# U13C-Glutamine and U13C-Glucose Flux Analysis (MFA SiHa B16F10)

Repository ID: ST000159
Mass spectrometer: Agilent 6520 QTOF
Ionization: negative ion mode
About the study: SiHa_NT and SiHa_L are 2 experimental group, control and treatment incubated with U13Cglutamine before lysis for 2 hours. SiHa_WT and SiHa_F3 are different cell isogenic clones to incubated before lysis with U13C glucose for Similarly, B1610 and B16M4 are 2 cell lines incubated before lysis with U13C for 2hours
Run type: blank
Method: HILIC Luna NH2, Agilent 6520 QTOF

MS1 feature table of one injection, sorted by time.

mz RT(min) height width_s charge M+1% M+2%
272.888 22.30 1.5e3 26 - - -
318.152 22.30 1.3e3 10 - - -
462.969 22.30 1.0e3 35 - - -
889.737 22.30 9.3e2 33 - - -
193.058 22.32 2.0e3 107 - - -
785.768 22.32 1.9e3 194 - - -
248.974 22.32 1.2e3 41 - - -
261.129 22.32 1.2e3 11 - - -
358.883 22.33 1.9e3 187 - - -
363.898 22.33 1.1e3 127 - - -
378.910 22.33 1.1e3 16 - - -
436.862 22.33 9.3e2 8 - - -
272.941 22.35 1.2e3 37 - - -
297.034 22.35 1.1e3 7 - - -
138.985 22.35 1.1e3 8 - - -
435.858 22.35 9.8e2 20 - - -
417.878 22.35 9.5e2 23 - - -
259.068 22.35 9.3e2 6 - - -
116.965 22.37 1.6e3 59 - - -
542.857 22.37 1.2e3 67 - - -
779.780 22.37 1.0e3 34 - - -
473.293 22.37 9.6e2 21 - - -
640.791 22.38 1.9e3 162 - - -
666.825 22.38 1.4e3 19 1 54 -
486.872 22.38 1.2e3 8 - - -
830.768 22.38 1.2e3 183 - - -
314.883 22.40 1.7e3 28 - - -
664.790 22.40 1.6e3 65 - - -
272.883 22.40 1.4e3 10 - - -
448.987 22.40 1.3e3 62 - - -
444.871 22.40 1.2e3 18 - - -
553.825 22.40 9.9e2 10 - - -
374.999 22.42 9.4e2 33 - - -
448.267 22.42 9.3e2 71 - - -
444.957 22.43 1.9e3 65 1 35 -
254.912 22.43 1.8e3 26 - - -
475.307 22.43 1.2e3 24 - - -
829.770 22.43 1.2e3 21 - - -
355.999 22.43 1.0e3 7 - - -
491.804 22.43 1.0e3 6 - - -
